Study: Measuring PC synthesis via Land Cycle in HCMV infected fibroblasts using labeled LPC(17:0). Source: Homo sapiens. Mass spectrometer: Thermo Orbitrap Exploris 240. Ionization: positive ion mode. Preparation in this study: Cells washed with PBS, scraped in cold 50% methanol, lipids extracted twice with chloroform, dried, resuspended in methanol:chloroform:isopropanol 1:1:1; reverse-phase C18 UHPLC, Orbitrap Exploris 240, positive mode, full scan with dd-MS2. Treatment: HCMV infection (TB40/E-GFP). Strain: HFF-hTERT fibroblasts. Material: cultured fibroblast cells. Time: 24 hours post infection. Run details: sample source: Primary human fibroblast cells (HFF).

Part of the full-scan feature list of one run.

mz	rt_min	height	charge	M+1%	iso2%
606.291	1.77	6.8e4	-	-	-
702.646	1.77	6.8e4	-	-	-
255.120	1.77	5.2e4	-	-	-
514.301	1.77	4.6e4	-	-	-
261.110	1.78	2.1e5	-	-	-
413.266	1.78	7.4e4	-	-	-
375.105	1.78	7.0e4	-	-	-
346.974	1.78	5.2e4	-	-	-
791.463	1.78	4.7e4	-	-	-
425.311	1.80	1.1e5	-	-	-
447.293	1.80	6.8e4	-	-	-
978.371	1.80	5.9e4	-	-	-
309.127	1.80	4.7e4	-	-	-
250.178	1.81	7.2e4	-	-	-
321.094	1.81	7.0e4	-	-	-
1326.036	1.81	6.0e4	-	-	-
792.470	1.82	1.2e5	-	-	-
804.212	1.82	1.1e5	1	59	-
216.923	1.82	1.0e5	-	-	-
972.291	1.82	5.8e4	-	-	-
1026.302	1.82	5.3e4	-	-	-
566.671	1.82	5.2e4	-	-	-
968.343	1.82	5.1e4	-	-	-
558.639	1.82	4.8e4	-	-	-
495.126	1.84	3.3e5	1	24	-
226.951	1.84	1.0e5	-	-	-
848.238	1.84	8.5e4	-	-	-
277.178	1.84	6.2e4	-	-	-
384.296	1.84	5.6e4	-	-	-
586.729	1.84	4.8e4	-	-	-
226.180	1.84	4.7e4	-	-	-
467.074	1.85	1.0e5	-	-	-
442.722	1.85	5.5e4	-	-	-
382.767	1.85	5.3e4	-	-	-
243.076	1.86	6.6e4	-	-	-
624.630	1.86	4.8e4	-	-	-
602.798	1.88	6.6e4	-	-	-
247.107	1.88	4.8e4	-	-	-
823.314	1.89	1.9e5	-	-	-
441.225	1.89	1.5e5	-	-	-
556.642	1.89	4.6e4	-	-	-
274.274	1.91	2.3e5	-	-	-
507.199	1.91	1.4e5	-	-	-
502.243	1.91	1.0e5	-	-	-
625.236	1.91	7.0e4	-	-	-
605.327	1.92	2.7e5	1	36	-
317.172	1.92	1.2e5	-	-	-
489.225	1.92	9.5e4	-	-	-
219.174	1.92	5.8e4	-	-	-
404.207	1.92	5.1e4	-	-	-
484.269	1.93	1.8e5	1	40	-
277.180	1.93	1.4e5	-	-	-
752.709	1.93	1.3e5	-	-	-
718.466	1.93	1.0e5	-	-	-
996.254	1.93	8.9e4	1	57	-
1285.285	1.93	7.9e4	-	-	-
328.145	1.93	7.7e4	-	-	-
1066.218	1.93	6.3e4	-	-	-
662.518	1.93	6.0e4	-	-	-
1040.281	1.93	5.6e4	-	-	-
700.252	1.93	5.4e4	-	-	-
753.671	1.93	5.3e4	-	-	-
1284.249	1.93	4.8e4	-	-	-
788.505	1.93	4.7e4	-	-	-
281.102	1.95	2.7e5	-	-	-
474.147	1.95	1.8e5	-	-	-
755.668	1.95	1.2e5	-	-	-
660.508	1.95	1.2e5	-	-	-
1068.215	1.95	8.6e4	-	-	-
754.706	1.95	8.3e4	-	-	-
750.712	1.95	7.0e4	-	-	-
598.555	1.95	6.6e4	-	-	-
747.754	1.95	5.3e4	-	-	-
617.126	1.95	4.9e4	-	-	-
834.383	1.95	4.8e4	-	-	-
663.516	1.95	4.6e4	-	-	-
716.469	1.96	1.1e5	-	-	-
1070.212	1.96	8.2e4	-	-	-
714.472	1.96	6.7e4	-	-	-
745.757	1.96	6.6e4	-	-	-
778.422	1.96	6.4e4	-	-	-
1072.209	1.96	6.1e4	-	-	-
311.185	1.96	5.2e4	-	-	-
546.588	1.96	4.7e4	-	-	-
327.141	1.97	3.7e5	-	-	-
341.196	1.97	1.2e5	-	-	-
484.635	1.97	1.0e5	-	-	-
602.549	1.97	8.9e4	-	-	-
370.150	1.97	8.3e4	-	-	-
720.463	1.97	8.1e4	-	-	-
218.154	1.97	7.2e4	-	-	-
285.133	1.97	7.1e4	-	-	-
327.008	1.97	6.0e4	-	-	-
761.659	1.97	5.5e4	-	-	-
486.632	1.97	5.2e4	-	-	-
490.171	1.99	2.6e5	-	-	-
267.123	1.99	2.1e5	-	-	-
431.124	1.99	1.8e5	-	-	-
788.286	1.99	1.7e5	1	44	-
514.301	1.99	1.0e5	-	-	-
